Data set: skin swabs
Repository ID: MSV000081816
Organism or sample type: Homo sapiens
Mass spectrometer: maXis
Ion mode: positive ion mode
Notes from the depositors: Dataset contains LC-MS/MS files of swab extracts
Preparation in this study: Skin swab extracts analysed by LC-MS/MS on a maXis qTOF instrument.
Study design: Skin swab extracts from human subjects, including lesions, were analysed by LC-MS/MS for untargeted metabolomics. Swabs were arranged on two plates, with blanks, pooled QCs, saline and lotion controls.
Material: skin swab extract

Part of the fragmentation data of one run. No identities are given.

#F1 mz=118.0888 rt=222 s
117.9481|32%, 117.9698|19%, 118.0899|100%

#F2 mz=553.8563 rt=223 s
103.0624|11%, 103.0745|19%, 104.0798|10%, 133.0842|16%, 147.1025|15%, 163.0804|10%, 183.0910|10%, 191.1323|11%, 489.3166|10%, 534.2839|11%, 543.9694|10%, 547.0030|12%, 551.3282|100%, 552.3411|55%

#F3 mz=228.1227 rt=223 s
141.9504|33%, 159.1485|41%, 163.9360|17%, 166.1553|41%, 186.9638|39%, 204.9608|35%, 212.1638|100%

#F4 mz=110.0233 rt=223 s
77.9995|19%, 87.0075|37%, 98.0128|37%, 99.0157|16%, 110.0203|100%

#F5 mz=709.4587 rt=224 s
89.0557|65%, 133.0834|32%, 160.0874|33%, 177.1099|100%, 221.1390|42%, 237.0722|39%, 274.7974|26%, 281.0996|31%, 375.2089|28%, 387.1860|27%, 551.2943|30%, 617.3609|29%, 697.0867|40%, 700.9264|52%

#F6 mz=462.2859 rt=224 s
89.0598|100%, 102.0718|16%, 133.0814|51%, 133.0977|26%, 152.9606|17%, 175.0946|15%, 199.1264|14%, 201.1244|14%, 237.1022|14%, 265.1652|21%, 281.1047|16%, 352.0895|22%, 398.9929|23%, 429.1657|14%

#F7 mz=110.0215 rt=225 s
81.5257|18%, 89.5070|82%, 90.5242|10%, 97.5147|12%, 98.5128|100%, 100.5703|5%, 110.0198|55%

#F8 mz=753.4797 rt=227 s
89.0603|63%, 124.0853|36%, 133.0848|100%, 189.1338|36%, 197.1021|41%, 200.1096|35%, 223.1512|35%, 252.1644|38%, 294.8165|37%, 325.1298|49%, 385.1818|43%, 447.1999|41%, 750.5177|47%, 753.4761|74%

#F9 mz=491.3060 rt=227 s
89.0649|100%, 124.0861|22%, 130.0940|20%, 133.0865|95%, 177.1067|90%, 196.0778|19%, 203.1280|30%, 265.1687|29%, 309.2026|29%, 345.1391|28%, 363.1562|23%, 385.0297|23%, 441.3263|24%, 486.2430|25%

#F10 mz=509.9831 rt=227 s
89.0611|58%, 102.0688|8%, 133.0853|100%, 177.1133|50%, 178.1169|9%, 199.1246|18%, 221.1382|24%, 232.1281|10%, 243.1479|13%, 265.1622|16%, 353.2155|7%, 354.2197|8%, 503.3121|9%, 506.2804|8%

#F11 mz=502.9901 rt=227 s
87.0458|18%, 89.0649|43%, 102.0676|18%, 131.0669|17%, 133.0876|100%, 147.0731|21%, 155.0782|15%, 155.1036|21%, 177.1144|51%, 221.1362|29%, 228.1257|16%, 233.1453|15%, 283.1801|16%, 327.1984|20%

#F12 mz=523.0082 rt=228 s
87.0494|16%, 89.0600|66%, 90.0671|20%, 91.0791|18%, 102.0712|24%, 117.0945|21%, 133.0908|87%, 144.0765|14%, 155.1028|15%, 177.1158|100%, 199.1189|15%, 221.1451|33%, 243.1545|19%, 254.1490|16%

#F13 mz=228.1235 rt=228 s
128.9458|14%, 148.1142|17%, 152.0861|3%, 170.0601|4%, 186.0128|10%, 199.0254|18%, 221.0812|11%, 228.1210|100%

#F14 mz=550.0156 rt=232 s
89.0590|85%, 102.0694|30%, 103.0422|19%, 133.0837|100%, 177.1128|73%, 178.1153|29%, 193.0780|20%, 221.1319|39%, 243.1543|19%, 265.1505|27%, 270.8294|22%, 283.1835|23%, 456.2296|18%, 460.2187|18%

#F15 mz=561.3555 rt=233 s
89.0617|43%, 103.0796|12%, 124.0820|21%, 131.0710|16%, 133.0872|100%, 147.0647|13%, 175.0957|10%, 177.1119|56%, 221.1370|21%, 243.1489|10%, 265.1638|9%, 283.1744|13%, 309.1926|13%, 543.3681|12%

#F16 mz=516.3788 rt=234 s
205.1385|17%, 249.1755|36%, 263.1469|22%, 263.1902|31%, 265.1630|26%, 307.2154|22%, 321.2388|17%, 408.6695|16%, 478.9577|16%, 491.9274|18%, 499.3497|32%, 501.3435|23%, 514.3392|28%, 516.3777|100%

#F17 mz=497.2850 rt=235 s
110.0390|48%, 133.0842|45%, 138.0294|38%, 193.0507|100%, 197.0228|36%, 201.1145|28%, 228.1186|55%, 237.0799|51%, 284.1454|29%, 397.2449|30%, 404.1750|39%, 424.0210|30%, 447.7393|33%, 488.7885|42%

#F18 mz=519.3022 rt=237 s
89.0612|33%, 103.0800|24%, 128.1004|23%, 133.0866|33%, 175.0968|35%, 177.1129|24%, 193.0523|100%, 193.1814|30%, 194.0508|59%, 196.0832|24%, 228.1236|29%, 237.0745|70%, 391.7277|23%, 516.3589|42%

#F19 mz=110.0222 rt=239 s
98.0174|35%, 98.8776|8%, 100.0874|16%, 110.0211|100%

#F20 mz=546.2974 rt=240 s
133.0876|36%, 149.0230|27%, 167.1020|23%, 183.1542|30%, 193.0477|67%, 237.0766|100%, 238.0835|21%, 265.0251|32%, 281.0998|23%, 294.1807|30%, 359.6885|23%, 475.3674|24%, 516.7785|29%, 544.3427|43%

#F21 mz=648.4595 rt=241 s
97.0316|11%, 163.0570|14%, 174.1014|11%, 177.1171|15%, 203.1346|11%, 281.1816|13%, 294.1824|11%, 337.2570|19%, 338.2388|12%, 618.3375|12%, 625.6298|14%, 631.4273|11%, 646.0403|15%, 648.4512|100%

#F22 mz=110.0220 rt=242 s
89.5077|15%, 90.0119|15%, 97.5136|19%, 98.5128|34%, 110.0212|100%

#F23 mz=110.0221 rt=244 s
77.5042|23%, 88.8716|3%, 89.5108|22%, 90.7704|6%, 97.5137|19%, 98.5139|100%, 99.5126|18%, 110.0201|35%

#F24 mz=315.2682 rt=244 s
105.0354|21%, 199.1454|19%, 212.2015|100%, 213.1243|21%, 213.2059|30%, 245.1490|18%, 251.1269|18%, 259.1282|21%, 269.1902|25%, 271.2078|37%, 273.0493|21%, 298.1907|24%, 301.0422|33%, 315.2652|23%

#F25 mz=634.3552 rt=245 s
102.0720|26%, 133.0841|37%, 139.1112|21%, 144.0804|28%, 156.9881|18%, 177.1089|21%, 193.0496|100%, 194.0520|22%, 237.0760|84%, 278.1910|21%, 449.2338|19%, 631.8177|26%, 632.3435|39%, 632.4097|41%

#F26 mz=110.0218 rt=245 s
89.5069|36%, 98.5094|38%, 110.0220|100%

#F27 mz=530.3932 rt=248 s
133.0839|84%, 142.0924|55%, 161.1049|49%, 205.1466|52%, 245.1167|68%, 309.2041|44%, 335.2432|54%, 418.9983|47%, 432.2452|47%, 433.0737|44%, 505.6710|45%, 513.3579|59%, 527.2895|63%, 530.3919|100%

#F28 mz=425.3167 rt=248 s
133.0849|95%, 180.1052|100%, 213.1423|47%, 228.1286|69%, 249.1617|63%, 265.1680|64%, 269.1152|66%, 295.2039|63%, 325.1308|45%, 343.1200|60%, 349.2516|44%, 365.1888|36%, 411.2816|97%, 415.2567|89%

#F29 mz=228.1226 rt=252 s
109.1024|35%, 113.9081|8%, 154.9928|41%, 186.9538|100%, 192.1870|41%, 210.1043|19%, 211.1709|46%

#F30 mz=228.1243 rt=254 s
156.9785|1%, 163.9421|3%, 187.9607|8%, 211.1004|11%, 228.1206|100%

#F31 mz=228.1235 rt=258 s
131.9733|3%, 142.9890|6%, 149.0982|7%, 163.1496|7%, 186.9566|16%, 189.1624|7%, 228.1217|100%

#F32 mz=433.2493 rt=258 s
93.0465|29%, 130.0876|31%, 133.0835|53%, 147.1065|22%, 161.1123|19%, 188.1258|19%, 189.1106|21%, 191.1276|28%, 225.1610|19%, 227.1315|31%, 228.1190|100%, 245.1446|20%, 293.1979|25%, 416.2372|32%

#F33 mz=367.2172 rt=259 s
261.1963|29%, 269.1937|40%, 285.1834|38%, 303.1949|57%, 313.1826|37%, 331.1855|76%, 332.2018|27%, 333.2105|43%, 347.1860|38%, 348.1950|34%, 349.1934|100%, 350.2012|71%, 365.1607|29%, 367.2188|47%

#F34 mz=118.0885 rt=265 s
85.9517|4%, 91.0678|10%, 118.0860|100%

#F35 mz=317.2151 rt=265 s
109.1051|100%, 133.1073|88%, 171.0965|63%, 171.1147|64%, 185.1359|74%, 213.1607|88%, 242.1461|57%, 252.1791|65%, 255.2186|55%, 257.1557|67%, 269.1851|53%, 270.1923|63%, 299.2006|57%, 301.0962|57%

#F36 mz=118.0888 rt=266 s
84.6774|4%, 118.0868|100%

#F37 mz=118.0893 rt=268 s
105.3822|5%, 118.0885|100%

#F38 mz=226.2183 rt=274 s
115.0339|5%, 127.1499|23%, 186.9295|15%, 210.1548|14%, 226.2195|100%

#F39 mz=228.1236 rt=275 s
85.1045|17%, 142.9661|16%, 145.9238|15%, 163.9386|15%, 169.9778|20%, 186.9534|18%, 228.1229|100%

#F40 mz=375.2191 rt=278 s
123.1030|9%, 162.1137|23%, 173.0816|17%, 195.0796|12%, 242.2386|11%, 269.1897|12%, 288.2533|12%, 307.0781|9%, 311.1679|13%, 333.7656|12%, 354.2479|14%, 364.2011|14%, 373.1980|100%, 375.2145|90%

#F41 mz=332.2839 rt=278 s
173.1314|26%, 179.1072|43%, 189.1266|44%, 189.1716|21%, 213.1375|32%, 217.1279|22%, 239.1781|34%, 243.2075|24%, 259.2079|33%, 287.2005|100%, 303.1903|22%, 305.2225|26%, 315.1921|24%, 332.2803|46%

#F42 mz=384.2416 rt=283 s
167.1124|17%, 209.1205|22%, 226.2184|100%, 227.2187|19%, 255.1462|15%, 257.1870|19%, 273.2209|15%, 302.1605|18%, 313.1620|34%, 325.2457|15%, 326.1049|16%, 347.1824|25%, 371.1233|15%, 384.2396|22%

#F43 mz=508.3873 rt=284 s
85.0657|4%, 109.0992|4%, 133.0868|6%, 147.1012|7%, 189.1333|4%, 190.1078|11%, 204.0860|6%, 254.2118|7%, 267.1626|4%, 270.2449|6%, 287.7119|4%, 334.9854|4%, 369.1548|4%, 508.3831|100%

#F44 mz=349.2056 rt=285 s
97.0703|29%, 121.1059|21%, 147.0803|22%, 172.0956|30%, 203.1077|28%, 217.0902|30%, 225.1648|31%, 239.1787|22%, 260.2191|26%, 285.1824|68%, 287.2046|40%, 288.9241|21%, 305.2092|73%, 331.1917|100%

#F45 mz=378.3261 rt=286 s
119.0546|32%, 171.0659|24%, 210.1297|28%, 210.2202|29%, 228.2305|16%, 238.2162|17%, 249.1751|26%, 286.2780|100%, 287.2049|24%, 311.1153|17%, 315.1891|22%, 338.1067|17%, 376.2252|28%, 376.3526|18%

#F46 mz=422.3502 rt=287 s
121.0655|2%, 134.0473|2%, 176.1250|2%, 192.1308|2%, 254.1631|2%, 286.2731|11%, 309.2195|2%, 316.2861|3%, 328.1101|1%, 330.3011|10%, 331.2970|2%, 420.3329|3%, 420.3656|2%, 422.3478|100%

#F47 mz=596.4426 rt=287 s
89.0608|18%, 149.0298|14%, 177.1130|22%, 188.1333|11%, 254.2050|13%, 259.2072|11%, 273.1454|13%, 345.2020|23%, 389.1892|22%, 428.2611|11%, 453.1576|11%, 580.4145|11%, 594.8322|11%, 596.4360|100%

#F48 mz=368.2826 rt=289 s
121.1082|36%, 167.1080|80%, 197.1301|37%, 227.1340|44%, 270.1918|36%, 285.0385|40%, 287.1902|43%, 289.2007|44%, 304.1390|52%, 307.2238|38%, 330.1859|53%, 335.2323|42%, 358.2741|39%, 368.2841|100%

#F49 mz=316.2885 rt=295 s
137.1327|20%, 191.1063|17%, 197.1306|40%, 215.1460|46%, 229.1590|26%, 243.1373|46%, 243.1942|17%, 253.1997|35%, 271.2053|100%, 272.2064|17%, 273.2258|17%, 280.2584|57%, 287.1923|17%, 299.1983|25%

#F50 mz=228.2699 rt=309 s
133.9265|5%, 136.0566|1%, 186.9552|4%, 202.1323|4%, 228.2695|100%

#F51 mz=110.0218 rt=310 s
78.0000|19%, 82.0130|3%, 90.9520|12%, 98.0141|18%, 110.0225|100%

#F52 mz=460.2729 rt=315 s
111.0495|7%, 119.0864|99%, 120.0754|6%, 129.0562|8%, 135.0806|38%, 136.0889|9%, 281.1391|15%, 282.1372|10%, 287.1165|6%, 295.1193|11%, 393.1953|6%, 415.2149|100%, 416.2140|28%, 417.2213|8%

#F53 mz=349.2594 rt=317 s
85.0675|42%, 127.0388|44%, 131.0735|39%, 138.1344|34%, 145.0536|83%, 186.1329|32%, 188.0800|44%, 202.1706|32%, 207.1069|39%, 264.1198|47%, 287.1997|58%, 291.1977|34%, 331.1909|100%, 347.2263|49%

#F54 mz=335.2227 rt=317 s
125.0962|38%, 165.0876|22%, 171.1242|33%, 243.2067|31%, 259.2069|25%, 271.2011|62%, 273.2199|100%, 287.1960|55%, 289.2177|92%, 301.2089|84%, 317.2083|23%, 319.2228|27%, 333.2055|28%, 335.2262|70%

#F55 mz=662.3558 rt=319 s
133.0828|7%, 204.0733|4%, 212.2366|9%, 309.1223|4%, 338.2227|4%, 468.3113|5%, 494.2632|4%, 514.9371|5%, 538.4482|5%, 582.4541|18%, 583.4731|17%, 655.9069|5%, 659.4749|5%, 662.3528|100%

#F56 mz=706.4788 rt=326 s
99.0470|9%, 177.1090|6%, 191.1425|9%, 212.1343|6%, 221.1301|9%, 258.1896|7%, 317.1328|7%, 370.0816|8%, 375.1797|8%, 391.3665|7%, 451.2188|7%, 480.1395|8%, 704.4434|11%, 706.4722|100%

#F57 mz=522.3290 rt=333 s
133.0943|11%, 158.0543|11%, 241.0092|10%, 349.2166|11%, 350.1888|10%, 440.3849|11%, 441.2933|19%, 442.3344|10%, 481.2962|100%, 482.2989|32%, 495.3123|11%, 516.3427|11%, 519.3154|11%, 522.3226|14%

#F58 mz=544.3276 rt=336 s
103.0750|13%, 132.0721|14%, 147.1155|15%, 228.1207|100%, 229.1192|13%, 247.9085|14%, 262.1156|24%, 276.1562|15%, 317.1749|14%, 319.1335|15%, 321.1852|30%, 525.2983|18%, 535.9997|15%, 542.3716|29%

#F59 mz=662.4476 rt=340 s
177.0596|5%, 179.1207|6%, 200.0183|6%, 206.0564|8%, 228.1212|11%, 259.1973|7%, 329.0810|5%, 357.2057|6%, 375.1899|5%, 578.8480|6%, 659.9142|8%, 660.3869|6%, 660.4958|17%, 662.4421|100%

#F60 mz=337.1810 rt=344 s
107.9664|10%, 215.1932|12%, 221.1627|11%, 243.2241|11%, 244.2156|16%, 245.2271|11%, 271.2050|16%, 272.2085|12%, 273.2350|18%, 290.2278|9%, 291.2184|8%, 303.2249|8%, 335.2265|20%, 337.1838|100%

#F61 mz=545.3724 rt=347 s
85.0657|13%, 164.9243|15%, 189.1071|13%, 228.1183|100%, 229.1232|39%, 255.0943|13%, 304.9902|16%, 319.1434|13%, 339.1936|29%, 340.2007|21%, 365.1585|14%, 521.3038|13%, 542.3594|17%, 545.3683|78%

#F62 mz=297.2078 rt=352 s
95.0850|89%, 105.0928|85%, 211.1499|70%, 228.1323|54%, 241.1583|82%, 242.0488|100%, 254.2848|65%, 255.2874|45%, 275.2516|62%, 279.2372|58%, 280.2591|65%, 281.0905|36%

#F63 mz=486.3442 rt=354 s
99.0799|7%, 133.0865|8%, 228.1210|7%, 229.2171|9%, 230.1236|7%, 239.1422|9%, 311.6774|8%, 313.1900|7%, 321.1360|7%, 407.3271|9%, 423.3258|8%, 428.3365|13%, 484.3420|9%, 486.3375|100%

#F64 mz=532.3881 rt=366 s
89.0538|13%, 121.0615|12%, 165.0897|37%, 209.1126|14%, 233.1892|25%, 277.2150|40%, 403.2291|33%, 466.3375|11%, 471.3490|13%, 493.3221|52%, 494.3048|16%, 499.3250|10%, 515.3496|100%, 516.3533|19%

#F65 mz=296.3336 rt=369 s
95.0817|3%, 109.0669|2%, 133.1031|3%, 136.8788|2%, 160.1199|2%, 179.1435|4%, 219.1199|3%, 231.2009|4%, 251.1802|8%, 261.2154|3%, 277.2155|23%, 278.2226|3%, 280.2170|2%, 296.3308|100%

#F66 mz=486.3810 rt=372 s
133.0910|7%, 188.1286|100%, 206.1406|33%, 277.2196|18%, 356.3159|8%, 446.1753|8%, 468.3687|91%, 468.4402|7%, 469.3365|10%, 469.3675|16%, 470.3687|8%, 471.3351|36%, 472.3381|16%, 486.3807|34%

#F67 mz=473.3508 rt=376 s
89.0616|5%, 133.0880|6%, 161.1353|4%, 183.1709|3%, 201.1639|4%, 203.1817|5%, 227.2046|27%, 228.2137|3%, 269.0034|3%, 437.3416|3%, 455.3409|4%, 456.3459|3%, 471.3232|4%, 473.3446|100%

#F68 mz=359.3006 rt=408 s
119.0842|85%, 122.0576|65%, 135.1176|73%, 157.1391|55%, 163.1465|73%, 165.1028|57%, 196.8575|54%, 243.1727|50%, 245.1869|50%, 268.2542|54%, 268.3078|63%, 316.3136|60%, 341.2816|99%, 342.2819|100%

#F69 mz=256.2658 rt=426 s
79.0565|10%, 142.0142|5%, 142.0318|3%, 198.1070|7%, 198.9922|14%, 209.8685|10%, 210.9525|2%, 215.8667|7%, 253.1299|9%, 256.2668|100%

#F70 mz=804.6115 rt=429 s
87.0463|5%, 101.0618|6%, 113.1326|4%, 131.0740|6%, 133.0903|26%, 175.0921|7%, 177.1158|11%, 221.1394|11%, 249.1348|4%, 591.3586|21%, 647.4316|4%, 802.4493|5%, 802.6119|5%, 804.6044|100%

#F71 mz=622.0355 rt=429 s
87.0455|8%, 89.0626|4%, 103.0752|5%, 133.0873|8%, 145.1223|6%, 147.1019|5%, 177.1161|5%, 191.1268|6%, 273.2398|5%, 392.0019|5%, 619.3922|11%, 619.4324|5%, 620.4107|41%, 622.0270|100%

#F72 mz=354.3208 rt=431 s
101.0432|8%, 113.0923|9%, 114.0858|10%, 117.0761|8%, 295.2787|12%, 313.2930|10%, 314.3005|11%, 331.3028|41%, 331.3832|11%, 333.3013|9%, 336.2556|9%, 352.3159|11%, 352.3984|24%, 354.3200|100%

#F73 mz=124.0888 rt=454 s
105.9545|5%, 124.0864|100%

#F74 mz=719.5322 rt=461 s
117.0499|4%, 133.0900|4%, 163.1091|4%, 180.1046|5%, 222.8851|4%, 226.1066|4%, 243.1707|5%, 249.1674|4%, 557.1823|6%, 599.3562|4%, 716.5993|4%, 717.2346|4%, 717.5118|6%, 719.5217|100%

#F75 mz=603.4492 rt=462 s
101.0989|6%, 118.0975|9%, 131.1076|9%, 191.1278|8%, 288.0616|7%, 362.0869|6%, 388.2309|7%, 406.7292|7%, 432.2516|7%, 447.0204|7%, 540.8484|6%, 561.4598|6%, 580.9903|6%, 603.4421|100%

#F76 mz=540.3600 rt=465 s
89.0602|16%, 133.0865|11%, 155.0674|13%, 229.1243|23%, 265.2430|9%, 300.0588|9%, 307.2198|12%, 309.0320|9%, 337.1834|11%, 355.0702|13%, 417.2443|12%, 537.6390|9%, 538.5945|12%, 540.3577|100%

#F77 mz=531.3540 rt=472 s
91.0528|11%, 103.0763|14%, 133.0815|14%, 137.1320|11%, 139.1464|11%, 145.0813|13%, 173.0918|12%, 178.1156|9%, 180.1303|14%, 338.3329|9%, 393.2049|13%, 496.1706|9%, 529.4157|72%, 531.3497|100%

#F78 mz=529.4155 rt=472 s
87.0819|77%, 97.1036|92%, 115.1118|53%, 177.1094|94%, 191.1304|68%, 217.1064|44%, 229.1130|64%, 319.2693|48%, 441.2472|63%, 482.3104|100%, 487.4312|54%, 495.4503|75%, 525.8066|71%, 526.3328|50%

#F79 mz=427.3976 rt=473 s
95.0644|28%, 113.1306|23%, 163.1506|27%, 164.1492|25%, 179.1352|21%, 203.1832|17%, 207.1786|27%, 219.2111|19%, 233.2314|20%, 403.3474|20%, 409.3824|25%, 410.3762|37%, 410.3972|39%, 427.4016|100%

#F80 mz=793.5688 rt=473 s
112.9608|4%, 164.9378|5%, 167.1322|4%, 227.2066|6%, 254.8498|4%, 265.1718|4%, 387.2581|4%, 641.9416|5%, 670.5155|4%, 714.4664|5%, 790.5273|7%, 791.3763|4%, 791.5280|5%, 793.5622|100%

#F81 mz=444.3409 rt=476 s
115.1139|100%, 117.1113|35%, 122.1036|35%, 173.1155|25%, 173.1533|25%, 175.1232|25%, 175.1421|26%, 176.1323|32%, 230.1961|30%, 233.1765|48%, 267.0482|42%, 307.2214|28%, 397.2317|25%, 442.3014|24%

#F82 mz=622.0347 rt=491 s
87.0434|28%, 101.0599|100%, 217.1410|38%, 223.9355|31%, 228.1213|47%, 269.9363|31%, 436.0095|30%, 455.9829|38%, 476.0025|32%, 494.2923|32%, 540.0153|42%, 619.4211|79%, 619.9368|56%, 620.4136|63%

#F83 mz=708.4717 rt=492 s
110.0616|73%, 117.0798|84%, 133.0816|91%, 241.1881|78%, 285.2751|78%, 305.1523|78%, 314.1905|74%, 347.2413|94%, 519.8314|78%, 621.4204|79%, 622.4034|75%, 669.2267|72%, 701.4088|79%, 706.4625|100%

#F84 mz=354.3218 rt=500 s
113.0822|21%, 117.0895|8%, 167.1261|8%, 170.0942|5%, 239.9095|6%, 265.3047|4%, 277.2226|4%, 295.2746|5%, 313.2893|20%, 314.3131|6%, 330.8766|5%, 331.3019|55%, 332.3065|5%, 354.3181|100%

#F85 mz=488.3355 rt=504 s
92.0734|7%, 133.0879|6%, 183.2115|6%, 196.8636|8%, 204.0621|6%, 220.1741|8%, 221.1373|6%, 228.1279|13%, 351.7024|7%, 457.3240|6%, 459.3354|7%, 477.3618|25%, 486.3977|8%, 488.3343|100%

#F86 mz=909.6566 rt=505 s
97.0641|1%, 117.0942|1%, 199.0872|1%, 228.1192|2%, 239.0915|1%, 291.2192|1%, 393.3115|1%, 466.3242|1%, 472.0464|1%, 537.8353|1%, 905.6978|4%, 906.7000|2%, 907.6612|1%, 909.6458|100%

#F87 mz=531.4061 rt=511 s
101.0962|10%, 115.0782|14%, 115.1120|59%, 117.0909|100%, 118.0941|6%, 173.1530|42%, 175.1328|52%, 176.1348|6%, 231.1977|7%, 233.1732|27%, 234.1787|7%, 291.2171|13%, 349.2577|13%, 407.2989|6%

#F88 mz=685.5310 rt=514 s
117.0919|9%, 175.1349|11%, 193.1240|7%, 233.1722|9%, 254.1801|7%, 261.2201|100%, 262.2234|23%, 319.2583|59%, 320.2659|15%, 321.2587|7%, 377.2988|14%, 378.3103|11%, 605.4180|7%, 683.4451|10%

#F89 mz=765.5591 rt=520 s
115.1103|91%, 117.0910|69%, 173.1534|59%, 228.1198|45%, 271.1521|100%, 302.2523|40%, 371.2410|41%, 503.3182|69%, 582.9098|76%, 639.3954|41%, 667.7814|63%, 762.5513|42%, 762.5909|91%, 763.5782|77%

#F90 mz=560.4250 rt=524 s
115.0758|7%, 115.1126|44%, 116.1174|9%, 117.0913|100%, 118.0964|20%, 157.1269|6%, 173.1536|62%, 175.1336|66%, 176.1382|5%, 231.1963|9%, 233.1730|47%, 291.2136|8%, 349.2589|12%, 367.2634|10%

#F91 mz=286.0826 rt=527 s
80.9461|10%, 82.9441|12%, 204.1216|8%, 215.1304|16%, 228.1242|100%, 229.1210|14%, 243.1355|3%, 257.2469|10%, 267.1971|9%, 279.9020|11%, 284.1938|7%, 284.2836|11%, 284.3283|11%
